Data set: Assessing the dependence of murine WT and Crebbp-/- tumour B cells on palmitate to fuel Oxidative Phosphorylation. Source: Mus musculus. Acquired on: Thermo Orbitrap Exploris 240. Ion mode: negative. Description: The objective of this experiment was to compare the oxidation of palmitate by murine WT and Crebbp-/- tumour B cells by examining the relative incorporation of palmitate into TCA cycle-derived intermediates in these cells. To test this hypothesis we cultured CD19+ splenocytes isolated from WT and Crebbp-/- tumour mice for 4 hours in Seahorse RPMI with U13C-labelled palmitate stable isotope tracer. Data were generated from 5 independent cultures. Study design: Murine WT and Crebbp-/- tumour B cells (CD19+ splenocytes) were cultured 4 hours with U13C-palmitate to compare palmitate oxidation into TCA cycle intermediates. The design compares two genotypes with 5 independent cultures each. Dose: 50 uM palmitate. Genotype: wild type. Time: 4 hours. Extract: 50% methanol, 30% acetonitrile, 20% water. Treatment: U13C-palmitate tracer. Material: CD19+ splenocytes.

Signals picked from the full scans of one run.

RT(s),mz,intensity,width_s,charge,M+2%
492,295.106,5.4e4,8,-,-
492,327.997,5.4e4,10,-,-
492,331.055,5.1e4,7,-,-
492,552.164,4.9e4,9,-,-
492,372.971,4.6e4,19,-,-
492,486.123,4.1e4,6,-,-
492,334.065,4.0e4,6,-,-
492,551.161,3.9e4,10,-,-
492,343.083,3.8e4,9,-,-
492,297.153,3.6e4,98,-,-
492,243.062,3.6e4,5,-,-
493,318.091,4.9e5,9,-,-
493,320.098,3.1e5,9,-,-
493,110.985,3.1e5,10,-,-
493,130.042,1.6e5,12,-,-
493,103.059,1.6e5,10,-,-
493,338.066,1.3e5,15,-,-
493,526.169,1.3e5,11,1,-
493,129.039,1.1e5,9,-,-
493,340.073,1.1e5,9,-,-
493,322.073,1.1e5,8,-,-
493,322.105,9.3e4,9,-,-
493,335.060,8.9e4,9,-,-
493,204.051,8.5e4,7,-,-
493,425.136,6.6e4,8,-,-
493,293.099,6.5e4,8,-,-
493,550.158,6.3e4,10,-,-
493,548.151,6.1e4,11,1,-
493,336.063,5.9e4,8,-,-
493,266.005,5.2e4,13,-,-
493,333.062,5.1e4,8,-,-
493,186.041,4.6e4,11,-,-
493,356.038,4.3e4,8,-,-
493,491.108,4.3e4,6,-,-
493,506.100,3.6e4,4,-,-
494,214.049,7.2e5,8,1,-
494,337.063,2.0e5,10,-,-
494,321.101,1.8e5,8,-,-
494,568.222,9.0e4,13,1,-
494,383.084,6.5e4,7,-,-
494,353.028,6.5e4,10,-,-
494,265.148,5.2e4,32,-,-
494,297.113,4.7e4,6,-,-
494,502.087,4.2e4,6,-,-
494,357.041,4.1e4,10,-,-
494,396.166,3.9e4,19,-,-
494,261.073,3.8e4,6,-,-
495,272.883,3.2e5,4,-,-
495,183.971,2.0e5,4,-,-
495,245.971,1.8e5,8,-,-
495,341.076,1.2e5,11,-,-
495,397.988,9.6e4,17,-,-
495,247.978,7.2e4,9,-,-
495,185.977,6.3e4,4,-,-
495,399.995,4.9e4,17,-,-
496,170.035,2.4e5,16,-,-
496,202.003,1.2e5,17,-,-
496,171.038,1.1e5,17,-,-
496,322.018,1.0e5,19,-,-
496,307.115,9.6e4,7,-,-
496,165.058,9.4e4,6,-,-
496,208.020,8.5e4,19,-,-
496,323.022,5.5e4,17,-,-
497,134.037,4.2e5,4,-,-
497,267.072,1.3e5,9,-,-
497,189.040,5.2e4,60,-,-
497,184.002,4.8e4,17,-,-
497,331.119,4.3e4,11,-,-
498,133.034,5.2e5,3,-,-
498,329.112,7.5e4,9,1,-
498,351.094,7.3e4,7,-,-
498,250.037,4.2e4,8,-,-
498,241.996,3.8e4,17,-,-
499,172.958,3.1e5,9,-,-
499,136.044,2.8e5,4,-,-
499,206.047,1.2e5,7,-,-
499,276.932,4.3e4,10,-,-
499,217.066,4.0e4,119,-,-
500,303.072,9.0e4,7,-,-
500,304.075,7.8e4,6,-,-
500,156.943,3.6e4,6,-,-
500,349.120,1.5e5,6,-,-
500,301.065,1.0e5,7,-,-
500,305.079,5.7e4,7,-,-
500,302.069,5.5e4,7,-,-
500,122.985,4.8e4,9,-,-
501,182.059,6.1e5,8,1,-
501,339.085,6.5e4,6,-,-
501,489.143,5.1e4,10,-,-
501,130.087,4.5e4,161,-,-
502,116.929,7.1e5,4,-,-
502,78.959,2.2e5,19,-,-
502,272.883,2.1e5,7,-,-
502,195.906,1.8e5,6,-,-
502,337.078,1.2e5,6,1,-
502,280.036,5.0e4,7,-,-
502,159.030,4.3e4,127,-,-
503,681.204,4.5e4,7,-,-
503,631.200,3.9e4,4,-,-
504,74.025,2.0e5,12,-,-
504,317.103,1.2e5,8,-,-
504,526.184,7.2e4,9,1,-
504,448.134,6.9e4,6,-,-
504,318.106,6.8e4,8,-,-
504,472.122,4.9e4,8,-,-
504,188.991,3.8e4,23,-,-
504,628.145,3.6e4,7,-,-
505,115.004,4.5e5,133,1,15
505,315.096,2.5e5,8,1,-
505,90.047,2.1e5,6,-,-
505,165.058,1.1e5,7,-,-
505,450.140,6.5e4,8,-,-
505,499.141,6.4e4,10,-,-
505,470.116,5.9e4,8,1,-
505,451.144,5.2e4,7,-,-
505,393.074,4.8e4,8,-,-
505,627.142,4.6e4,5,-,-
505,449.137,4.5e4,7,-,-
505,452.147,3.7e4,6,-,-
505,105.019,3.6e4,57,-,-
506,88.040,6.3e5,12,-,-
506,443.073,6.9e4,7,-,-
506,156.030,4.8e4,15,-,-
506,684.214,4.6e4,7,1,-
507,343.118,6.7e5,11,1,5
507,291.063,5.8e5,9,-,-
507,345.125,3.3e5,11,-,-
507,444.076,1.4e5,7,-,-
507,445.079,1.1e5,8,-,-
507,439.062,1.1e5,7,-,-
507,441.069,9.2e4,7,-,-
507,447.086,9.2e4,8,-,-
507,438.059,8.5e4,7,-,-
507,294.073,7.5e4,8,-,-
507,303.024,6.9e4,7,-,-
507,313.004,6.4e4,16,-,-
507,305.030,6.4e4,8,-,-
507,554.206,6.2e4,13,1,-
507,236.004,6.0e4,10,-,-
507,448.089,6.0e4,8,-,-
507,502.151,5.7e4,10,-,-
507,437.055,5.5e4,7,-,-
507,306.034,5.4e4,9,-,-
507,461.044,5.2e4,8,-,-
507,118.014,4.9e4,8,-,-
507,473.126,4.4e4,7,-,-
507,265.068,4.3e4,6,-,-
507,462.047,4.1e4,7,-,-
507,307.028,3.8e4,10,-,-
508,288.053,6.1e5,9,-,-
508,292.067,3.1e5,9,-,-
508,89.044,2.3e5,11,-,-
508,293.070,2.1e5,9,-,-
508,346.128,2.1e5,12,1,-
508,498.137,1.2e5,8,-,-
508,440.065,1.0e5,7,-,-
508,91.050,1.0e5,12,-,-
508,446.083,9.8e4,8,-,-
508,501.147,9.4e4,7,-,-
508,500.144,8.6e4,11,-,-
508,436.052,8.1e4,7,-,-
508,442.070,8.1e4,7,-,-
508,311.038,7.4e4,12,-,-
508,303.015,5.8e4,11,-,-
508,88.988,4.7e4,27,-,-
508,310.035,4.6e4,10,-,-
508,327.003,4.2e4,12,-,-
508,251.989,4.2e4,13,-,-
508,523.129,4.2e4,11,-,-
508,520.119,4.1e4,13,-,-
508,307.037,3.9e4,7,-,-
508,463.051,3.8e4,6,-,-
508,460.041,3.6e4,7,-,-
509,132.034,9.6e4,7,-,-
509,312.042,6.1e4,11,-,-
509,306.025,5.9e4,10,-,-
509,305.022,5.9e4,11,-,-
509,522.126,5.4e4,10,-,-
509,313.045,4.4e4,11,-,-
509,503.154,3.7e4,8,-,-
509,304.018,3.7e4,11,-,-
510,272.883,6.4e5,6,-,-
510,195.906,4.0e5,5,-,-
510,231.955,2.4e5,4,-,-
510,154.012,2.2e5,18,-,-
510,192.911,1.5e5,7,-,-
510,273.883,1.4e5,6,-,-
510,156.019,1.2e5,16,-,-
510,233.962,1.1e5,6,-,-
510,157.022,8.6e4,17,-,-
510,232.959,8.4e4,6,-,-
510,309.031,7.6e4,13,-,-
510,144.979,6.6e4,6,-,-
510,234.966,5.9e4,6,-,-
510,324.997,4.2e4,8,-,-
511,116.929,4.6e5,4,-,-
511,143.976,9.8e4,5,-,-
511,189.994,7.2e4,16,-,-
511,155.016,6.8e4,17,-,-
512,187.988,1.3e5,17,-,-
